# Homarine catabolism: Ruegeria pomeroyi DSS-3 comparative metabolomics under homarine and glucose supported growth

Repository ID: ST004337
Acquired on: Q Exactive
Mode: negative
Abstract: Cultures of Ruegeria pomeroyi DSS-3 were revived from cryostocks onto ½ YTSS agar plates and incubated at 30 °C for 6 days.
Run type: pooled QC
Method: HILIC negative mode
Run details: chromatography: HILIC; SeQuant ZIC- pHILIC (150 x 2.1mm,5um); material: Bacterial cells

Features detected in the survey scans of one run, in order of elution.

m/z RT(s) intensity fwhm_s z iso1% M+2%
84.0192 486 8.1e4 2 - - -
173.0459 486 8.0e4 2 - - -
161.0456 486 7.9e4 1 - - -
190.0727 486 7.5e4 3 - - -
111.0187 486 7.5e4 1 - - -
96.0554 486 7.0e4 2 - - -
161.0823 486 6.8e4 2 - - -
152.0455 486 6.7e4 3 - - -
127.0502 486 6.6e4 2 - - -
135.0553 486 6.6e4 2 - - -
67.0289 486 6.5e4 2 - - -
160.0507 486 6.2e4 3 - - -
61.0167 487 1.9e5 2 - - -
330.8613 488 3.1e5 18 - - -
117.9274 488 3.2e5 3 - - -
333.8588 489 6.0e4 16 - - -
410.8363 490 7.5e4 15 1 23 -
332.8591 490 3.5e5 17 - - -
61.0168 491 1.5e5 2 - - -
194.9391 491 8.2e4 16 - - -
408.8386 491 6.9e4 11 - - -
91.0208 492 6.5e4 36 - - -
118.9257 492 9.8e4 35 - - -
61.0172 493 7.0e4 2 - - -
98.9478 493 2.8e5 16 - - -
310.9018 493 6.5e4 10 - - -
235.9531 493 7.0e4 14 - - -
154.9464 495 2.8e5 15 - - -
140.9182 495 2.5e5 4 - - -
173.9566 495 8.7e4 17 - - -
66.0085 495 6.9e4 1 - - -
350.8604 496 7.6e4 10 - - -
98.0235 496 7.2e4 8 - - -
273.8830 496 6.3e4 18 - - -
272.8831 496 2.7e5 20 - - -
96.9835 497 1.1e5 37 - - -
259.7313 497 7.2e4 7 - - -
257.7333 497 8.0e4 6 - - -
61.0167 498 1.1e5 4 - - -
117.9275 499 3.8e5 16 - - -
61.0168 499 7.8e4 2 - - -
98.9478 500 2.5e5 7 - - -
123.9009 500 6.1e4 17 - - -
213.7832 500 7.2e4 8 - - -
101.0595 502 7.5e4 35 - - -
132.8991 502 3.5e5 4 - - -
61.0169 502 1.1e5 3 - - -
96.9685 503 2.8e5 4 - - -
195.9052 503 3.5e5 39 - - -
98.0235 503 6.9e4 3 - - -
131.0352 504 1.1e5 1 - - -
196.9027 504 1.1e5 34 - - -
136.8976 504 6.1e4 2 - - -
192.9107 505 1.4e5 36 - - -
61.0008 505 1.2e5 9 - - -
61.0167 505 1.0e5 2 - - -
73.0282 506 7.7e4 23 - - -
61.0169 506 1.3e5 1 - - -
281.2485 506 6.7e4 2 - - -
109.0395 506 3.7e5 4 - - -
98.9655 506 1.9e5 6 - - -
110.0347 506 1.0e5 18 - - -
65.9973 506 8.9e4 4 - - -
214.0809 506 7.7e4 4 - - -
133.0508 507 1.4e5 2 - - -
130.0399 507 1.4e5 2 - - -
118.0399 507 1.3e5 3 - - -
163.0616 507 1.3e5 2 - - -
159.0667 507 1.3e5 2 - - -
122.0348 507 1.1e5 2 - - -
147.0666 507 1.1e5 1 - - -
186.0777 507 9.4e4 1 - - -
175.0617 507 8.0e4 1 - - -
90.0085 507 7.7e4 1 - - -
162.0664 507 6.6e4 4 - - -
130.0399 508 7.9e4 2 - - -
98.9655 508 2.0e5 1 - - -
92.9267 508 2.6e5 6 - - -
61.0168 508 1.1e5 2 - - -
96.9761 509 3.5e5 1 - - -
92.9267 509 2.7e5 1 - - -
96.9762 509 3.8e5 2 - - -
213.8792 509 6.4e4 14 - - -
66.0085 510 6.4e4 4 - - -
98.9655 510 2.6e5 3 - - -
98.9478 510 2.4e5 13 - - -
171.8306 511 1.6e5 38 - - -
98.9655 512 3.3e5 1 - - -
167.8358 513 2.7e5 38 - - -
61.0165 513 1.4e5 1 - - -
92.9268 513 3.7e5 4 - - -
98.9655 514 3.6e5 1 - - -
169.8330 514 3.0e5 41 - - -
61.0013 514 8.1e4 2 - - -
73.0282 515 7.8e4 25 - - -
96.9762 515 3.4e5 4 - - -
61.0166 515 1.9e5 4 - - -
82.0398 516 3.5e5 1 - - -
133.0508 516 3.4e5 1 - - -
131.0352 516 3.4e5 1 - - -
134.0349 516 3.3e5 1 - - -
120.0555 516 3.3e5 1 - - -
118.0399 516 3.1e5 1 - - -
148.0505 516 3.1e5 1 - - -
157.0510 516 3.0e5 1 - - -
147.0665 516 2.9e5 1 - - -
66.0085 516 2.8e5 1 - - -
163.0616 516 2.6e5 1 - - -
136.0504 516 2.5e5 1 - - -
130.0400 516 2.4e5 1 - - -
159.0666 516 2.3e5 1 - - -
92.0241 516 2.1e5 5 - - -
175.0616 516 2.0e5 1 - - -
122.0348 516 1.9e5 1 - - -
173.0823 516 1.8e5 1 - - -
105.0445 516 1.6e5 1 - - -
135.0665 516 1.6e5 2 - - -
150.0663 516 1.5e5 1 - - -
186.0777 516 1.5e5 1 - - -
124.0504 516 1.4e5 1 - - -
189.0771 516 1.3e5 1 - - -
146.0713 516 1.3e5 1 - - -
162.0664 516 1.3e5 1 - - -
144.0556 516 1.3e5 1 - - -
108.0191 516 1.2e5 2 - - -
198.0778 516 1.2e5 1 - - -
216.0885 516 1.2e5 2 - - -
177.0772 516 1.0e5 1 - - -
95.0238 516 1.0e5 1 - - -
108.0555 516 9.9e4 1 - - -
90.0085 516 9.3e4 1 - - -
179.0566 516 9.3e4 2 - - -
187.0617 516 9.1e4 2 - - -
161.0455 516 8.9e4 1 - - -
119.0239 516 8.8e4 1 - - -
138.0661 516 8.7e4 1 - - -
134.0713 516 8.2e4 2 - - -
190.0727 516 8.2e4 2 - - -
149.0457 516 7.9e4 2 - - -
162.0776 516 7.6e4 2 - - -
104.0241 516 7.5e4 2 - - -
160.0506 516 7.2e4 2 - - -
173.0458 516 7.2e4 2 - - -
184.0620 516 7.0e4 2 - - -
133.0396 516 6.9e4 1 - - -
161.0824 516 6.7e4 2 - - -
162.8381 516 6.4e4 1 - - -
214.0810 517 5.9e4 2 - - -
123.0552 517 8.0e4 4 - - -
151.0251 518 9.8e4 16 - - -
61.0166 518 1.4e5 2 - - -
94.9238 520 3.5e5 14 - - -
293.1757 521 7.7e4 30 - - -
328.1683 522 9.0e4 17 - - -
96.9762 522 3.1e5 33 - - -
61.0165 522 6.8e4 1 - - -
130.9562 522 3.1e5 7 - - -
124.1208 522 9.0e4 14 - - -
258.8368 523 6.9e4 17 - - -
81.0445 524 3.6e5 6 - - -
98.9478 524 2.1e5 7 - - -
61.0167 524 2.0e5 3 - - -
197.8073 525 2.9e5 1 - - -
195.8103 525 2.6e5 1 - - -
121.0508 525 2.3e5 1 - - -
132.8667 525 2.1e5 44 - - -
91.0289 525 2.0e5 3 - - -
171.0666 525 2.0e5 1 - - -
133.0509 525 1.9e5 1 - - -
131.0353 525 1.8e5 1 - - -
199.8044 525 1.7e5 1 - - -
138.8889 525 1.7e5 27 - - -
148.0506 525 1.7e5 1 - - -
118.0399 525 1.5e5 1 - - -
157.0509 525 1.5e5 1 - - -
159.0667 525 1.4e5 1 - - -
96.9589 525 1.3e5 1 - - -
122.0348 525 1.2e5 1 - - -
110.0347 525 1.1e5 3 - - -
82.0285 525 1.1e5 6 - - -
107.0239 525 9.3e4 2 - - -
98.0235 525 9.1e4 22 - - -
173.0821 525 8.8e4 2 - - -
175.0616 525 8.2e4 1 - - -
144.0556 525 8.1e4 1 - - -
198.0779 525 6.8e4 1 - - -
90.0085 525 6.7e4 2 - - -
61.0015 525 6.3e4 2 - - -
160.8411 525 6.3e4 2 - - -
242.1032 525 6.1e4 19 - - -
111.0187 525 5.9e4 2 - - -
216.0881 525 5.9e4 1 - - -
94.9238 525 3.7e5 4 - - -
102.0548 525 7.0e4 15 - - -
110.0346 526 8.7e4 1 - - -
66.0085 526 6.4e4 1 - - -
61.0165 528 1.1e5 2 - - -
293.1143 528 7.6e4 18 - - -
259.1298 528 3.4e5 23 - - -
130.9562 528 3.3e5 8 - - -
189.0154 528 1.6e5 13 - - -
188.0920 528 1.2e5 22 - - -
61.0172 529 1.2e5 5 - - -
132.9532 529 1.5e5 19 - - -
65.0132 529 1.7e5 1 - - -
110.0347 529 1.1e5 1 - - -
93.0081 529 5.9e4 3 - - -
117.0181 529 7.8e4 11 - - -
225.0255 530 6.8e4 22 - - -
132.0556 530 3.4e5 2 - - -
145.0509 530 2.3e5 1 - - -
121.0508 530 2.3e5 1 - - -
92.0241 530 1.6e5 1 - - -
82.0398 530 1.6e5 1 - - -
163.0616 530 1.4e5 1 - - -
131.0352 530 1.4e5 2 - - -
133.0508 530 1.3e5 1 - - -
171.0664 530 1.2e5 2 - - -
136.0504 530 1.2e5 2 - - -
148.0505 530 1.2e5 1 - - -
118.0398 530 1.1e5 2 - - -
66.0084 530 1.1e5 1 - - -
122.0348 530 1.1e5 1 - - -
157.0508 530 1.0e5 1 - - -
159.0666 530 8.5e4 1 - - -
175.0617 530 8.0e4 1 - - -
108.0191 530 6.4e4 1 - - -
173.0820 530 6.3e4 1 - - -
212.9279 531 7.9e4 24 - - -
223.0284 532 6.2e4 18 - - -
130.9561 532 2.6e5 3 - - -
61.0165 533 1.1e5 2 - - -
314.9052 534 1.3e5 21 - - -
311.9118 534 7.3e4 21 - - -
112.9844 534 2.2e5 24 - - -
61.0168 534 9.5e4 2 - - -
130.9561 534 2.1e5 1 - - -
312.9082 535 2.6e5 22 - - -
96.9208 535 9.2e4 20 - - -
138.8889 535 1.5e5 61 - - -
81.0445 536 2.9e5 4 - - -
91.0289 536 1.6e5 11 - - -
65.9972 536 8.2e4 8 - - -
110.0347 536 7.5e4 11 - - -
95.9789 536 3.8e5 3 - - -
131.0352 538 1.1e5 3 - - -
95.9789 538 3.6e5 1 - - -
112.9980 539 1.3e5 68 - - -
61.0168 539 7.8e4 3 - - -
98.0235 539 9.4e4 31 - - -
96.9208 539 8.5e4 7 - - -
107.0238 540 6.4e4 7 - - -
120.0555 540 1.2e5 5 - - -
95.9789 541 3.7e5 4 - - -
131.0352 542 7.7e4 2 - - -
332.9156 542 1.7e5 60 1 23 -
331.9187 542 1.1e5 58 - - -
196.0643 543 7.6e4 62 - - -
61.0173 544 8.7e4 3 - - -
61.0164 544 1.0e5 2 - - -
246.0569 546 2.8e5 78 - - -
112.9843 547 2.5e5 9 - - -
87.9713 547 7.5e4 3 - - -
112.9843 547 2.7e5 3 - - -
61.0164 549 7.0e4 3 - - -
145.0510 550 3.8e5 1 - - -
171.0666 550 2.8e5 1 - - -
131.0353 550 2.7e5 1 - - -
109.0395 550 2.6e5 2 - - -
96.9588 550 2.3e5 1 - - -
134.0349 550 2.2e5 1 - - -
157.0509 550 2.2e5 1 - - -
133.0508 550 2.0e5 1 - - -
148.0505 550 2.0e5 1 - - -
163.0616 550 1.9e5 1 - - -
82.0398 550 1.8e5 1 - - -
159.0667 550 1.7e5 1 - - -
116.0027 550 1.7e5 1 - - -
136.8619 550 1.7e5 1 - - -
120.0555 550 1.7e5 1 - - -
130.0400 550 1.7e5 1 - - -
147.0666 550 1.6e5 1 - - -
118.0398 550 1.6e5 1 - - -
128.9980 550 1.6e5 33 - - -
136.0504 550 1.5e5 1 - - -
122.0348 550 1.5e5 1 - - -
175.0617 550 1.3e5 1 - - -
186.0777 550 1.3e5 1 - - -
173.0823 550 1.2e5 1 - - -
96.9208 550 1.2e5 10 - - -
130.9950 550 1.1e5 9 - - -
72.9918 550 1.1e5 1 - - -
108.9007 550 1.0e5 21 - - -
95.0238 550 9.3e4 1 - - -
180.8588 550 9.2e4 3 - - -
198.0778 550 9.2e4 1 - - -
150.0663 550 9.0e4 1 - - -
189.0771 550 8.9e4 1 - - -
146.0714 550 8.7e4 1 - - -
108.0191 550 8.6e4 1 - - -
164.8389 550 8.0e4 2 - - -
144.0555 550 7.9e4 1 - - -
84.0190 550 7.6e4 1 - - -
162.0665 550 7.4e4 1 - - -
90.0085 550 7.4e4 1 - - -
111.0187 550 7.2e4 1 - - -
156.9956 550 7.0e4 1 - - -
177.8591 550 6.6e4 2 - - -
88.9867 550 6.5e4 1 - - -
114.0184 550 6.5e4 2 - - -
177.0772 550 6.4e4 2 - - -
87.0075 550 6.3e4 16 - - -
161.0456 550 6.3e4 1 - - -
160.0506 550 6.3e4 1 - - -
149.0457 550 6.1e4 1 - - -
61.0168 551 9.0e4 3 - - -
95.9789 551 2.9e5 1 - - -
88.0027 553 1.4e5 19 - - -
116.0027 553 7.2e4 2 - - -
61.0167 554 1.3e5 3 - - -
160.8410 554 3.8e5 1 - - -
162.8381 554 3.4e5 1 - - -
199.8044 554 3.3e5 1 - - -
145.0510 554 2.7e5 1 - - -
131.0353 554 2.1e5 1 - - -
96.9589 554 1.9e5 1 - - -
171.0667 554 1.9e5 1 - - -
148.0505 554 1.7e5 1 - - -
157.0510 554 1.6e5 1 - - -
116.0027 554 1.5e5 2 - - -
122.0348 554 1.5e5 1 - - -
133.0508 554 1.5e5 1 - - -
163.0616 554 1.4e5 1 - - -
147.0666 554 1.4e5 1 - - -
118.0399 554 1.4e5 1 - - -
117.9998 554 1.1e5 4 - - -
159.0667 554 1.1e5 1 - - -
164.8353 554 9.5e4 2 - - -
164.8386 554 9.1e4 2 - - -
108.0191 554 9.1e4 1 - - -
175.0617 554 8.8e4 1 - - -
173.0822 554 8.4e4 1 - - -
84.0191 554 7.7e4 1 - - -
186.0777 554 7.7e4 3 - - -
189.0772 554 7.1e4 1 - - -
162.0664 554 7.0e4 1 - - -
172.0620 554 6.6e4 2 - - -
110.8977 554 6.3e4 47 - - -
105.9882 554 6.3e4 1 - - -
178.8581 554 6.2e4 2 - - -
177.0772 554 6.0e4 2 - - -
146.0714 554 6.0e4 1 - - -
88.0027 555 1.6e5 6 - - -
96.9208 556 9.1e4 2 - - -
116.0027 557 7.2e4 3 - - -
123.9481 558 7.1e4 23 - - -
131.0352 559 6.5e4 2 - - -
95.9789 559 2.6e5 3 - - -
89.9684 561 9.4e4 13 - - -
61.0165 561 8.7e4 2 - - -
96.9208 561 1.1e5 6 - - -
131.0353 562 8.9e4 4 - - -
89.9684 562 9.5e4 19 - - -
98.0235 563 6.5e4 9 - - -
61.0166 563 1.3e5 4 - - -
133.0508 563 7.5e4 5 - - -
61.0173 564 1.6e5 2 - - -
248.0537 564 1.2e5 70 - - -
61.0006 564 7.3e4 14 - - -
99.9245 565 2.2e5 47 - - -
132.8667 565 2.0e5 3 - - -
140.9748 565 1.7e5 26 - - -
142.9718 565 1.6e5 27 - - -
88.0027 565 1.8e5 16 - - -
131.0352 565 7.4e4 2 - - -
112.9843 566 3.0e5 12 - - -
313.9082 566 7.4e4 32 - - -
117.0181 566 1.3e5 54 - - -
125.9452 566 6.9e4 25 - - -
117.9998 566 6.3e4 22 - - -
61.0172 566 8.0e4 1 - - -
193.9784 566 6.0e4 15 - - -
74.9389 567 1.3e5 35 - - -
132.8667 567 2.1e5 5 - - -
131.0353 567 7.1e4 4 - - -
184.0066 567 1.3e5 63 - - -
96.9208 568 1.1e5 11 - - -
277.0862 568 8.2e4 12 - - -
287.9113 568 7.5e4 34 1 23 -
83.0238 568 3.3e5 1 - - -
61.0006 569 6.2e4 5 - - -
87.9713 569 1.3e5 29 - - -
197.0505 570 6.9e4 14 - - -
195.0535 570 1.7e5 15 - - -
112.9843 571 2.8e5 3 - - -
195.9755 571 8.5e4 18 - - -
116.0027 571 8.3e4 20 - - -
61.0165 571 6.0e4 4 - - -
61.0167 571 6.3e4 2 - - -
128.0341 572 1.8e5 16 1 6 -
